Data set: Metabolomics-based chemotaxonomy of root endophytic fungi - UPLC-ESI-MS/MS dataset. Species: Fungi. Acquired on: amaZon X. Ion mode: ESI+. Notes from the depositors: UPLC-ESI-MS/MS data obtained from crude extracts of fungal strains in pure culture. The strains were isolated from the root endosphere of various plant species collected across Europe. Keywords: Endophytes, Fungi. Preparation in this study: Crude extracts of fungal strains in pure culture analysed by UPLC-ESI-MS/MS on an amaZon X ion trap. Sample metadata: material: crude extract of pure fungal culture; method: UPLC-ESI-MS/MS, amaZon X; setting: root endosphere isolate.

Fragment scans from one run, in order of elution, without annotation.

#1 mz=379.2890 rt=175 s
ms2 = [(143.178, 18), (156.116, 21), (157.187, 19), (198.061, 41), (208.084, 17), (225.025, 20), (238.842, 15), (239.244, 28), (246.053, 18), (251.103, 100), (251.898, 17), (253.158, 73), (255.272, 17), (257.240, 28), (265.178, 26), (270.148, 33), (275.272, 20), (278.302, 16), (279.116, 17), (283.189, 58), (289.053, 25), (296.147, 33), (307.210, 18), (309.109, 41), (316.209, 33), (320.274, 23), (323.241, 21), (331.928, 17), (333.116, 22), (334.107, 75), (338.897, 21), (343.338, 40), (347.147, 25), (361.071, 30), (363.194, 16), (369.866, 25)]

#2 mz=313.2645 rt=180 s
ms2 = [(103.053, 15), (123.097, 26), (136.959, 4), (144.068, 11), (145.052, 93), (145.861, 6), (151.052, 3), (166.022, 6), (174.959, 6), (177.024, 100), (178.027, 37), (188.005, 97), (188.959, 15), (206.053, 5), (215.172, 15), (216.053, 5), (218.240, 4), (221.270, 4), (225.263, 25), (253.208, 5), (257.897, 10), (267.148, 11), (268.113, 3), (277.020, 5), (279.115, 4), (283.771, 3), (285.116, 18), (294.121, 10), (296.085, 7)]

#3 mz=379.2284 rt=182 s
ms2 = [(121.116, 27), (129.084, 22), (141.009, 29), (143.053, 17), (157.143, 75), (159.100, 74), (170.897, 20), (171.127, 100), (173.084, 16), (183.116, 16), (199.152, 23), (201.116, 15), (205.053, 23), (213.116, 37), (215.255, 32), (217.127, 15), (225.137, 16), (252.140, 45), (253.115, 45), (281.272, 27), (293.148, 28), (309.174, 32), (316.899, 19), (328.210, 23), (329.991, 22), (333.786, 23), (336.866, 28), (342.959, 19), (352.835, 18), (356.121, 29), (356.830, 16), (358.834, 37), (360.191, 20), (361.366, 37), (363.178, 21), (368.210, 14)]

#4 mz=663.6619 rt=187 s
ms2 = [(332.025, 13), (334.835, 7), (336.118, 6), (337.022, 5), (402.866, 8), (409.952, 6), (441.241, 10), (450.211, 11), (495.239, 46), (496.203, 17), (511.679, 12), (516.491, 11), (541.933, 6), (549.260, 13), (551.347, 92), (551.802, 6), (552.232, 76), (553.278, 9), (554.762, 10), (558.053, 10), (573.097, 11), (582.147, 7), (600.146, 9), (600.991, 6), (602.193, 6), (606.940, 11), (607.268, 100), (607.445, 22), (608.326, 80), (609.331, 9), (626.788, 11), (627.103, 7), (632.638, 5), (634.741, 6), (642.648, 8), (650.173, 8)]

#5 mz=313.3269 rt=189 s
ms2 = [(100.135, 15), (117.022, 23), (120.083, 9), (123.149, 51), (137.052, 7), (142.963, 17), (144.972, 23), (145.121, 20), (164.953, 20), (176.084, 15), (177.017, 59), (179.053, 15), (184.898, 15), (187.990, 13), (209.990, 24), (214.272, 29), (220.178, 27), (225.053, 12), (226.146, 13), (227.116, 40), (239.114, 13), (249.864, 9), (252.116, 26), (254.803, 21), (257.084, 11), (258.053, 43), (265.210, 27), (265.928, 8), (267.188, 70), (287.115, 9), (293.084, 24), (294.061, 35), (295.111, 100), (296.039, 33), (297.365, 27), (309.897, 36)]

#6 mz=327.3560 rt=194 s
ms2 = [(127.084, 14), (133.115, 30), (152.928, 15), (154.990, 36), (164.052, 11), (170.083, 11), (172.897, 19), (175.084, 40), (182.989, 16), (191.053, 49), (198.084, 49), (199.088, 83), (201.084, 17), (201.959, 66), (215.928, 17), (229.173, 22), (230.053, 33), (230.990, 34), (231.183, 41), (232.131, 100), (271.053, 34), (272.270, 11), (278.177, 11), (279.742, 19), (280.045, 43), (281.214, 42), (283.072, 3), (292.084, 68), (305.365, 17), (311.986, 8), (312.990, 52), (317.145, 14)]

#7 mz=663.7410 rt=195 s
ms2 = [(267.053, 4), (268.099, 5), (288.959, 5), (334.990, 4), (341.803, 5), (356.304, 4), (390.053, 4), (405.897, 5), (423.210, 3), (449.116, 5), (495.208, 13), (495.370, 5), (496.181, 12), (549.271, 8), (551.291, 100), (552.206, 56), (553.394, 7), (553.697, 10), (557.178, 8), (572.115, 6), (588.678, 4), (602.202, 5), (606.578, 7), (606.912, 4), (607.333, 68), (607.719, 5), (608.182, 19), (608.366, 25), (609.378, 4), (616.893, 5), (621.026, 9), (632.166, 4), (643.772, 3), (645.138, 4), (645.866, 7), (646.335, 5)]

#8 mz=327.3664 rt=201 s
ms2 = [(132.989, 23), (149.952, 19), (159.084, 91), (174.895, 36), (177.038, 71), (199.115, 47), (207.991, 71), (217.240, 52), (250.928, 67), (265.114, 25), (269.803, 24), (271.209, 82), (282.104, 5), (295.236, 8), (295.803, 42), (298.022, 51), (300.083, 22), (305.896, 40), (308.330, 28), (309.104, 100), (311.240, 22)]

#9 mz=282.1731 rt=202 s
ms2 = [(106.989, 7), (109.114, 18), (114.053, 16), (135.053, 8), (139.022, 9), (153.115, 8), (157.960, 9), (165.095, 29), (166.896, 11), (170.178, 16), (179.960, 52), (180.125, 4), (183.052, 6), (185.147, 5), (191.155, 25), (192.084, 6), (198.115, 6), (207.178, 10), (207.998, 20), (210.084, 5), (212.241, 6), (212.991, 6), (219.991, 7), (226.181, 25), (227.076, 6), (232.958, 10), (235.022, 8), (237.111, 14), (240.053, 9), (245.180, 28), (247.189, 41), (249.022, 12), (262.178, 12), (263.070, 56), (264.045, 25), (265.143, 100)]

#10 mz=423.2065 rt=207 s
ms2 = [(175.046, 19), (184.084, 13), (191.084, 20), (231.959, 37), (239.022, 12), (243.928, 21), (261.961, 34), (265.084, 18), (292.334, 15), (296.117, 26), (308.834, 60), (312.023, 30), (323.022, 39), (332.137, 32), (333.933, 26), (334.129, 19), (335.053, 27), (353.178, 14), (355.053, 42), (355.991, 17), (359.741, 30), (364.879, 56), (367.929, 12), (371.147, 13), (375.866, 27), (378.116, 21), (378.928, 14), (381.178, 26), (389.928, 14), (391.429, 15), (394.928, 27), (403.858, 44), (405.089, 13), (406.202, 100), (406.991, 26), (407.276, 32)]

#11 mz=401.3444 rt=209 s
ms2 = [(110.990, 20), (127.090, 22), (133.081, 94), (134.115, 70), (145.048, 100), (147.016, 44), (157.053, 29), (177.039, 34), (189.021, 34), (191.053, 18), (199.053, 23), (220.959, 29), (227.116, 19), (240.991, 26), (251.092, 60), (253.116, 25), (284.116, 19), (295.055, 22), (297.078, 41), (308.991, 30), (310.147, 29), (313.208, 28), (314.022, 21), (315.178, 27), (318.866, 17), (319.961, 34), (323.990, 26), (341.091, 28), (357.137, 39), (374.678, 30), (379.816, 28), (383.111, 19), (383.467, 24), (384.035, 33), (389.402, 35), (399.360, 36)]

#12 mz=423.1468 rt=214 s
ms2 = [(166.053, 6), (196.991, 6), (229.022, 6), (249.927, 6), (252.084, 6), (287.959, 7), (304.984, 10), (305.915, 14), (308.241, 7), (319.992, 7), (322.053, 5), (333.074, 10), (334.110, 24), (334.947, 18), (335.982, 100), (336.781, 7), (336.960, 8), (337.973, 7), (343.209, 7), (348.998, 8), (358.826, 10), (361.122, 6), (376.726, 7), (377.055, 6), (378.033, 46), (379.054, 12), (383.428, 9), (386.052, 11), (386.420, 7), (386.655, 9), (387.093, 34), (388.017, 13), (392.959, 7), (401.118, 13), (406.070, 20), (406.216, 6)]

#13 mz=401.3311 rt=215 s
ms2 = [(133.083, 100), (145.075, 74), (150.053, 16), (162.955, 20), (176.833, 17), (177.152, 49), (188.808, 33), (189.009, 27), (195.035, 63), (206.939, 18), (215.069, 51), (233.084, 21), (251.102, 62), (269.115, 17), (271.991, 20), (286.884, 25), (294.976, 20), (300.178, 21), (313.075, 61), (335.960, 14), (337.992, 14), (339.400, 19), (339.960, 24), (356.103, 20), (357.141, 36), (358.205, 19), (359.210, 15), (370.092, 27), (373.116, 34), (376.932, 15), (381.306, 27), (381.680, 22), (383.147, 54), (384.099, 37), (392.128, 19), (399.278, 45)]

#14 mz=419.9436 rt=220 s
ms2 = [(290.048, 2), (303.080, 5), (331.104, 2), (332.123, 11), (334.021, 17), (335.030, 3), (336.094, 3), (346.982, 7), (375.058, 3), (376.028, 9), (378.161, 3), (401.174, 100), (402.193, 20), (403.137, 5)]

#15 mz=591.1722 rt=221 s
ms2 = [(248.897, 37), (317.271, 50), (323.053, 60), (334.191, 67), (336.897, 69), (343.867, 65), (347.115, 42), (354.883, 65), (356.181, 83), (387.405, 55), (427.991, 51), (430.138, 38), (430.841, 62), (431.112, 91), (432.459, 36), (436.159, 72), (438.053, 57), (445.022, 40), (449.866, 44), (475.202, 84), (483.918, 47), (492.242, 31), (493.960, 36), (503.240, 52), (513.960, 39), (516.523, 54), (528.108, 38), (532.022, 32), (534.616, 33), (544.835, 100), (555.803, 40), (567.803, 61), (572.058, 38), (572.247, 36), (573.965, 96), (575.192, 34)]

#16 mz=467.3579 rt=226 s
ms2 = [(133.178, 13), (177.027, 16), (229.115, 24), (243.053, 17), (286.022, 17), (306.002, 26), (317.866, 28), (326.022, 13), (334.082, 84), (335.022, 15), (335.215, 18), (336.084, 16), (357.210, 23), (360.866, 27), (379.160, 54), (389.897, 14), (390.991, 12), (392.272, 34), (404.115, 13), (405.671, 13), (406.209, 14), (406.897, 12), (409.709, 15), (413.209, 29), (416.305, 12), (422.053, 13), (423.244, 100), (424.272, 12), (437.214, 27), (441.084, 23), (448.116, 47), (448.804, 15), (449.190, 96), (451.133, 20), (451.339, 36), (453.023, 17)]

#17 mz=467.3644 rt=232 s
ms2 = [(204.990, 8), (215.053, 10), (259.928, 11), (317.024, 9), (321.272, 17), (324.194, 16), (333.310, 7), (334.149, 29), (339.116, 7), (350.053, 10), (354.303, 8), (360.834, 7), (361.110, 29), (362.205, 7), (365.054, 8), (379.002, 13), (379.190, 15), (403.084, 11), (408.179, 10), (412.122, 7), (416.678, 8), (419.091, 28), (420.053, 9), (423.191, 100), (424.281, 12), (425.271, 11), (428.966, 11), (431.091, 19), (438.274, 10), (441.209, 7), (448.188, 52), (449.099, 39), (449.335, 7), (450.015, 17), (450.237, 9), (450.525, 15)]

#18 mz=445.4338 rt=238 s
ms2 = [(133.066, 100), (134.087, 11), (145.092, 25), (163.128, 7), (171.078, 23), (177.036, 74), (189.067, 34), (195.143, 33), (207.095, 17), (215.050, 12), (221.037, 18), (222.074, 14), (239.072, 35), (251.106, 23), (269.104, 7), (283.213, 7), (291.056, 22), (295.060, 17), (295.206, 9), (308.084, 8), (313.147, 7), (339.126, 34), (340.229, 10), (357.190, 32), (358.251, 10), (382.147, 10), (383.179, 9), (384.053, 13), (398.319, 6), (400.738, 7), (401.172, 31), (401.333, 12), (426.267, 10), (427.123, 14), (429.169, 12), (437.022, 10)]

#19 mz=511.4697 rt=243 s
ms2 = [(162.022, 10), (185.932, 15), (199.085, 13), (206.084, 23), (221.835, 15), (275.022, 9), (316.991, 10), (332.242, 25), (336.865, 16), (341.834, 28), (362.990, 16), (385.897, 9), (405.160, 37), (406.180, 17), (411.022, 19), (423.091, 32), (423.300, 11), (424.147, 11), (432.956, 9), (448.928, 20), (449.236, 25), (450.051, 14), (451.210, 9), (453.971, 10), (455.065, 30), (467.165, 100), (468.175, 29), (468.991, 15), (469.185, 12), (469.434, 16), (482.147, 9), (492.116, 14), (492.773, 20), (493.061, 21), (493.300, 26), (493.963, 8)]

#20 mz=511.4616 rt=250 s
ms2 = [(183.178, 30), (254.022, 28), (273.068, 25), (318.146, 16), (326.053, 22), (358.147, 23), (362.058, 24), (372.178, 31), (377.148, 21), (378.084, 25), (381.116, 27), (394.147, 50), (395.964, 21), (405.232, 30), (414.866, 25), (423.196, 32), (426.231, 17), (434.974, 23), (446.210, 31), (449.197, 100), (451.084, 25), (452.366, 49), (452.928, 21), (461.866, 21), (467.267, 42), (467.959, 29), (468.185, 26), (469.053, 23), (473.928, 18), (475.272, 17), (477.242, 23), (491.935, 32), (493.163, 83), (493.912, 80), (494.157, 18), (501.523, 17)]

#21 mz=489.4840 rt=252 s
ms2 = [(145.064, 46), (177.060, 89), (189.001, 63), (195.033, 37), (215.138, 39), (233.129, 23), (239.130, 61), (251.124, 15), (267.049, 15), (283.066, 49), (295.097, 43), (326.934, 18), (327.115, 26), (339.106, 18), (366.084, 18), (382.928, 33), (383.210, 34), (384.029, 17), (401.181, 90), (415.093, 23), (425.131, 18), (427.117, 15), (428.053, 16), (445.139, 99), (445.328, 43), (446.120, 19), (455.241, 19), (457.061, 35), (457.855, 15), (460.022, 15), (464.272, 20), (470.168, 33), (471.159, 100), (472.142, 18), (473.064, 41), (473.278, 26)]

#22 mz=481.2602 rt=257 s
ms2 = [(234.983, 3), (260.093, 4), (274.979, 4), (277.049, 5), (287.013, 4), (288.008, 7), (289.029, 4), (293.067, 9), (301.041, 44), (302.027, 61), (303.052, 100), (304.036, 20), (305.061, 6), (306.111, 3), (314.981, 4), (319.056, 35), (320.034, 64), (321.033, 18), (322.093, 5), (333.057, 30), (334.139, 3), (339.948, 3), (345.048, 7), (356.974, 4), (371.002, 5), (385.033, 3), (389.036, 4), (399.086, 3), (417.066, 47), (418.073, 13), (427.017, 3), (435.017, 7), (436.021, 3), (445.057, 8), (463.087, 10), (464.035, 3)]

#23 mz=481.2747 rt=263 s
ms2 = [(235.093, 5), (275.079, 4), (277.028, 6), (288.038, 5), (293.097, 11), (301.093, 34), (302.090, 62), (303.058, 100), (304.063, 20), (305.039, 4), (319.036, 20), (320.032, 41), (321.086, 10), (321.989, 2), (333.075, 9), (417.083, 3), (445.035, 7), (453.116, 2), (463.075, 24), (464.047, 4)]

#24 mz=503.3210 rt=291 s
ms2 = [(309.047, 5), (314.039, 5), (322.977, 18), (324.018, 17), (326.970, 35), (327.987, 3), (341.041, 33), (342.023, 100), (342.990, 22), (344.062, 3), (446.026, 5), (447.144, 3), (467.048, 2), (485.045, 29), (486.007, 8)]

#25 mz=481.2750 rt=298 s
ms2 = [(273.974, 2), (275.046, 4), (276.995, 6), (284.994, 3), (288.050, 6), (292.022, 2), (293.041, 10), (301.002, 29), (302.032, 44), (303.030, 100), (304.039, 21), (305.060, 3), (319.006, 22), (320.002, 36), (320.999, 8), (322.022, 3), (333.224, 4), (410.023, 2), (422.945, 4), (426.976, 4), (440.124, 3), (445.007, 20), (446.085, 3), (449.086, 2), (462.041, 12), (463.095, 12), (464.032, 6), (465.275, 3)]

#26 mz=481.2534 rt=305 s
ms2 = [(221.032, 3), (235.025, 3), (276.973, 7), (278.111, 3), (293.105, 5), (301.014, 24), (302.017, 36), (303.018, 100), (304.054, 10), (319.070, 22), (320.036, 39), (320.954, 8), (333.016, 7), (341.057, 4), (344.998, 3), (380.866, 3), (389.915, 5), (397.048, 3), (403.092, 3), (419.088, 3), (420.136, 8), (421.052, 3), (422.027, 5), (437.982, 3), (445.023, 17), (446.148, 3), (448.961, 3), (449.999, 2), (454.070, 6), (458.116, 4), (462.086, 5), (462.270, 4), (463.033, 25), (464.083, 6), (464.906, 3), (465.175, 9)]

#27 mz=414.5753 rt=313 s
ms2 = [(139.053, 5), (147.108, 13), (157.113, 6), (165.084, 5), (171.170, 12), (182.957, 5), (226.117, 7), (276.959, 5), (301.047, 7), (302.991, 6), (322.241, 6), (331.179, 8), (338.068, 9), (342.197, 6), (343.122, 34), (343.312, 12), (344.238, 13), (345.218, 5), (354.001, 7), (357.077, 8), (371.135, 15), (374.035, 8), (379.303, 5), (383.085, 14), (385.970, 5), (387.066, 19), (395.095, 33), (395.291, 6), (396.306, 100), (397.027, 26), (397.271, 11), (397.950, 12), (398.249, 30), (399.300, 46), (400.349, 12), (404.209, 8)]

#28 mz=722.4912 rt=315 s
ms2 = [(326.987, 30), (327.998, 9), (359.013, 31), (359.906, 8), (382.991, 6), (385.054, 7), (386.919, 6), (412.239, 19), (414.340, 11), (415.302, 7), (514.147, 7), (559.271, 9), (574.260, 25), (575.287, 18), (576.248, 14), (576.464, 8), (577.311, 11), (619.025, 12), (657.867, 8), (658.078, 7), (659.336, 6), (661.971, 5), (662.340, 11), (663.269, 11), (684.722, 6), (690.026, 6), (691.051, 6), (702.152, 7), (702.385, 14), (703.729, 7), (704.390, 100), (705.419, 59), (706.036, 12), (706.386, 28), (720.351, 90), (720.600, 8)]

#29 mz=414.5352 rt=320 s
ms2 = [(121.009, 18), (143.169, 23), (157.148, 25), (196.866, 25), (197.182, 24), (235.053, 24), (253.003, 22), (259.775, 23), (268.147, 22), (283.117, 32), (286.928, 20), (300.147, 16), (301.095, 37), (304.147, 34), (316.985, 21), (326.930, 31), (329.990, 15), (336.147, 42), (341.116, 32), (352.089, 41), (355.170, 57), (357.085, 21), (357.928, 16), (359.991, 19), (366.141, 17), (383.923, 17), (385.182, 24), (394.843, 22), (395.026, 41), (395.289, 53), (396.152, 72), (397.127, 100), (397.772, 40), (398.219, 62), (399.251, 51), (403.898, 28)]

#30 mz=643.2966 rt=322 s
ms2 = [(283.991, 25), (287.087, 26), (328.022, 25), (351.085, 25), (362.147, 25), (411.228, 21), (417.992, 21), (445.928, 24), (469.085, 27), (471.963, 40), (496.443, 22), (557.680, 24), (562.086, 21), (565.971, 21), (579.131, 20), (582.149, 26), (589.838, 25), (596.995, 37), (597.352, 20), (597.953, 27), (599.243, 56), (606.043, 36), (607.193, 22), (607.966, 25), (608.996, 23), (609.890, 31), (610.190, 37), (611.060, 26), (611.895, 33), (614.065, 32), (624.116, 72), (624.241, 21), (625.124, 100), (626.036, 53), (626.443, 68), (627.141, 29)]

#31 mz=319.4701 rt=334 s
ms2 = [(242.002, 3), (243.050, 3), (263.039, 7), (272.012, 8), (273.066, 7), (276.993, 4), (291.044, 3), (301.020, 100), (302.048, 18), (304.003, 14), (305.025, 3)]

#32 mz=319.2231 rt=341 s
ms2 = [(249.092, 3), (263.026, 8), (272.007, 12), (273.001, 8), (276.995, 2), (291.010, 3), (301.021, 100), (302.040, 13), (304.003, 13), (305.033, 3)]

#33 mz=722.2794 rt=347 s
ms2 = [(338.972, 2), (366.257, 2), (380.317, 8), (398.336, 49), (399.344, 12), (403.028, 5), (560.360, 100), (561.344, 34), (562.365, 6), (704.348, 5)]

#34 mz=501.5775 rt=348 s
ms2 = [(279.178, 2), (285.107, 17), (317.025, 4), (338.043, 3), (366.183, 2), (441.204, 100), (442.248, 24), (443.143, 9), (454.199, 2), (468.070, 2), (482.007, 3), (483.998, 3), (485.060, 3)]

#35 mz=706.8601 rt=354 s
ms2 = [(380.279, 4), (381.357, 2), (398.275, 26), (399.305, 11), (560.368, 100), (560.810, 4), (561.313, 37), (562.398, 5), (563.217, 3)]

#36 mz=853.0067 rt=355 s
ms2 = [(380.401, 7), (398.297, 21), (399.344, 7), (400.419, 4), (560.381, 3), (561.277, 3), (688.303, 3), (706.390, 100), (706.760, 3), (707.374, 50), (707.621, 3), (708.368, 13)]

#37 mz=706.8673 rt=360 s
ms2 = [(380.290, 7), (398.328, 41), (399.339, 11), (560.346, 100), (561.340, 34), (562.332, 5), (704.403, 3)]

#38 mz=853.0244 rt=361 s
ms2 = [(380.288, 2), (398.331, 26), (399.327, 8), (560.467, 3), (706.430, 100), (707.384, 46), (708.401, 10)]

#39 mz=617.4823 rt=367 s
ms2 = [(301.003, 5), (547.079, 34), (548.086, 19), (549.052, 5), (575.037, 100), (576.017, 28), (576.965, 3)]

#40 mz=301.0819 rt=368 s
ms2 = [(212.982, 3), (240.038, 2), (240.998, 10), (241.988, 14), (243.000, 24), (244.021, 3), (245.040, 5), (255.024, 3), (257.891, 5), (271.078, 15), (272.024, 100), (273.033, 32)]
